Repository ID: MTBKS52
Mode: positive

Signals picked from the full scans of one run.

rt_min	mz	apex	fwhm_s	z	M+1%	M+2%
18.18	303.887	3.0e1	4	-	-	-
18.18	112.964	2.8e1	7	-	-	-
18.19	304.896	2.2e1	6	-	-	-
18.19	406.794	1.3e1	5	-	-	-
18.19	102.095	1.0e1	7	-	-	-
18.19	238.373	8.1e0	6	-	-	-
18.19	146.968	8.1e0	4	-	-	-
18.20	144.987	1.4e1	3	-	-	-
18.20	110.526	9.5e0	4	-	-	-
18.20	420.791	9.1e0	7	-	-	-
18.20	100.014	5.1e0	4	-	-	-
18.21	256.891	2.4e1	4	-	-	-
18.21	241.889	1.9e1	7	-	-	-
18.21	244.875	1.9e1	6	-	-	-
18.21	217.854	8.4e0	6	-	-	-
18.21	369.765	6.1e0	7	-	-	-
18.21	112.016	1.4e1	6	-	-	-
18.22	145.932	2.7e1	4	-	-	-
18.22	129.950	6.9e0	4	-	-	-
18.22	109.971	4.1e0	4	-	-	-
18.23	276.906	1.9e1	9	-	-	-
18.24	318.794	1.5e1	5	-	-	-
18.24	293.857	1.2e1	5	-	-	-
18.24	151.953	8.1e0	3	-	-	-
18.25	305.908	1.8e1	4	-	-	-
18.26	262.856	1.2e1	6	-	-	-
18.26	254.853	7.1e0	7	-	-	-
18.26	365.803	6.1e0	6	-	-	-
18.27	156.014	1.6e1	5	-	-	-
18.27	304.902	1.5e1	3	-	-	-
18.27	110.521	8.1e0	5	-	-	-
18.27	552.635	5.1e0	3	-	-	-
18.27	143.961	4.2e1	8	-	-	-
18.27	138.982	1.0e1	7	-	-	-
18.29	100.931	8.5e0	7	-	-	-
18.30	101.966	6.1e0	6	-	-	-
18.31	145.939	3.8e1	6	-	-	-
18.32	149.956	1.4e1	5	-	-	-
18.32	107.960	1.0e1	4	-	-	-
18.33	275.892	1.2e1	4	-	-	-
18.33	257.882	6.1e0	3	-	-	-
18.33	242.876	4.2e0	3	-	-	-
18.34	135.949	1.5e1	4	-	-	-
18.36	118.947	2.1e1	9	-	-	-
18.36	112.018	8.0e0	5	-	-	-
18.36	165.978	4.1e0	5	-	-	-
18.37	112.961	1.6e1	3	-	-	-
18.37	102.092	1.1e1	8	-	-	-
18.37	103.973	4.1e0	3	-	-	-
18.38	145.935	2.5e1	3	-	-	-
18.38	100.933	1.3e1	4	-	-	-
18.38	115.971	3.3e1	4	-	-	-
18.38	163.944	5.1e0	9	-	-	-
18.39	193.925	1.6e1	10	-	-	-
18.39	184.988	1.1e1	4	-	-	-
18.39	125.965	6.1e0	4	-	-	-
18.39	124.958	6.1e0	4	-	-	-
18.40	143.965	3.7e1	11	-	-	-
18.41	155.005	4.0e1	14	-	-	-
18.41	215.882	4.1e0	3	-	-	-
18.42	114.970	2.7e1	10	-	-	-
18.42	363.793	2.3e1	9	-	-	-
18.42	303.891	1.6e1	4	-	-	-
18.42	140.961	1.1e1	8	-	-	-
18.42	131.975	6.5e0	6	-	-	-
18.42	294.859	4.1e0	3	-	-	-
18.43	259.898	1.1e1	4	-	-	-
18.43	100.514	1.0e1	3	-	-	-
18.43	234.954	5.1e0	5	-	-	-
18.44	107.077	6.1e0	5	-	-	-
18.46	156.975	8.9e0	4	-	-	-
18.48	102.094	1.5e1	12	-	-	-
18.49	186.959	3.6e1	5	-	-	-
18.49	146.944	1.6e1	8	-	-	-
18.49	244.878	7.1e0	3	-	-	-
18.51	101.968	7.7e0	4	-	-	-
18.51	131.938	7.1e0	4	-	-	-
18.51	153.942	5.1e0	5	-	-	-
18.54	258.886	4.3e1	9	-	-	-
18.54	145.933	3.0e1	8	-	-	-
18.54	149.948	9.1e0	5	-	-	-
18.55	138.968	4.2e0	6	-	-	-
18.57	163.951	1.0e1	5	-	-	-
18.58	186.968	2.2e1	6	-	-	-
18.58	244.878	9.9e0	2	-	-	-
18.58	275.912	5.5e0	6	-	-	-
18.58	158.023	4.1e0	4	-	-	-
18.59	128.955	4.4e1	10	-	-	-
18.59	258.892	3.4e1	4	-	-	-
18.59	149.953	7.1e0	5	-	-	-
18.60	246.872	3.5e1	6	-	-	-
18.60	100.936	1.4e1	9	-	-	-
18.60	115.971	1.2e1	3	-	-	-
18.60	112.962	1.2e1	4	-	-	-
18.61	363.795	8.8e0	6	-	-	-
18.61	144.957	8.3e0	3	-	-	-
18.62	160.989	1.4e1	6	-	-	-
18.63	155.003	2.7e1	3	-	-	-
18.64	102.089	9.7e0	3	-	-	-
18.65	139.967	3.7e1	7	-	-	-
18.65	186.963	2.6e1	11	-	-	-
18.66	246.867	2.6e1	10	-	-	-
18.67	143.962	3.9e1	16	-	-	-
18.67	182.979	2.6e1	4	-	-	-
18.67	144.958	1.1e1	3	-	-	-
18.67	115.967	8.5e0	4	-	-	-
18.68	140.993	8.7e0	4	-	-	-
18.69	258.890	2.6e1	3	-	-	-
18.69	241.884	1.2e1	4	-	-	-
18.70	293.849	6.1e0	5	-	-	-
18.71	155.007	2.7e1	11	-	-	-
18.71	140.963	1.0e1	3	-	-	-
18.71	111.986	7.1e0	3	-	-	-
18.72	100.933	2.0e1	4	-	-	-
18.73	102.096	1.8e1	5	-	-	-
18.74	193.927	9.1e0	5	-	-	-
18.74	101.972	6.1e0	8	-	-	-
18.76	139.965	4.2e1	7	-	-	-
18.76	263.865	1.1e1	5	-	-	-
18.76	149.963	8.1e0	6	-	-	-
18.76	112.961	7.1e0	5	-	-	-
18.76	408.803	1.3e1	7	-	-	-
18.76	102.021	4.1e0	4	-	-	-
18.78	130.968	3.6e1	7	-	-	-
18.79	156.971	1.5e1	3	-	-	-
18.79	260.876	5.1e0	5	-	-	-
18.80	102.091	1.9e1	4	-	-	-
18.80	114.968	1.7e1	11	-	-	-
18.80	147.948	4.1e0	4	-	-	-
18.82	100.940	1.5e1	4	-	-	-
18.82	149.020	4.1e0	6	-	-	-
18.83	146.943	1.8e1	9	-	-	-
18.83	144.964	6.2e0	3	-	-	-
18.83	111.034	5.1e0	4	-	-	-
18.84	107.953	1.5e1	8	-	-	-
18.84	126.979	4.6e0	6	-	-	-
18.86	453.783	1.0e1	4	-	-	-
18.86	156.978	6.9e0	4	-	-	-
18.86	303.904	6.1e0	5	-	-	-
18.86	108.964	5.1e0	3	-	-	-
18.86	149.956	5.1e0	3	-	-	-
18.87	159.969	1.3e1	7	-	-	-
18.87	146.941	1.6e1	6	-	-	-
18.88	155.004	2.4e1	21	-	-	-
18.90	102.096	1.7e1	4	-	-	-
18.90	111.970	7.1e0	7	-	-	-
18.92	185.991	1.1e1	6	-	-	-
18.92	105.959	4.1e0	4	-	-	-
18.93	142.963	2.5e1	10	-	-	-
18.93	144.977	4.1e0	4	-	-	-
18.95	159.973	1.9e1	7	-	-	-
18.96	143.962	3.5e1	25	-	-	-
18.97	128.032	4.1e0	4	-	-	-
18.98	263.863	1.4e1	4	-	-	-
18.99	139.970	2.8e1	2	-	-	-
18.99	156.029	5.1e0	5	-	-	-
19.04	107.077	6.1e0	6	-	-	-
19.05	186.962	1.2e1	4	-	-	-
19.09	160.992	1.7e1	8	-	-	-
19.09	281.051	8.1e0	7	-	-	-
19.09	117.939	3.2e1	46	-	-	-
19.09	259.901	5.4e0	5	-	-	-
19.10	107.953	1.6e1	7	-	-	-
19.10	111.974	5.2e0	6	-	-	-
19.11	163.944	1.3e1	13	-	-	-
19.12	118.949	3.7e1	7	-	-	-
19.12	153.957	6.1e0	2	-	-	-
19.13	185.985	1.1e1	3	-	-	-
19.14	102.093	1.5e1	12	-	-	-
19.15	100.935	1.2e1	10	-	-	-
19.15	144.961	1.1e1	5	-	-	-
19.15	140.960	6.1e0	6	-	-	-
19.15	106.992	4.1e0	4	-	-	-
19.16	145.932	3.6e1	18	-	-	-
19.16	213.922	6.1e0	6	-	-	-
19.17	135.945	3.5e1	3	-	-	-
19.18	112.967	6.7e0	4	-	-	-
19.20	142.967	2.7e1	6	-	-	-
19.20	157.978	5.1e0	3	-	-	-
19.20	408.793	9.1e0	4	-	-	-
19.20	156.012	7.4e0	4	-	-	-
19.21	258.885	1.9e1	4	-	-	-
19.23	512.812	7.1e0	2	-	-	-
19.26	139.967	2.1e1	7	-	-	-
19.27	128.034	6.8e0	3	-	-	-
19.29	128.957	2.3e1	8	-	-	-
19.29	195.913	1.4e1	4	-	-	-
19.29	297.083	6.1e0	3	-	-	-
19.30	131.971	5.1e0	4	-	-	-
19.32	130.968	1.9e1	8	-	-	-
19.34	139.970	2.0e1	4	-	-	-
19.36	128.952	2.3e1	4	-	-	-
19.37	107.953	1.1e1	4	-	-	-
19.37	149.015	4.1e0	6	-	-	-
19.42	145.933	3.0e1	3	-	-	-
19.42	114.970	8.1e0	4	-	-	-
19.42	146.939	1.0e1	6	-	-	-
19.42	303.893	6.1e0	2	-	-	-
19.44	101.964	6.1e0	6	-	-	-
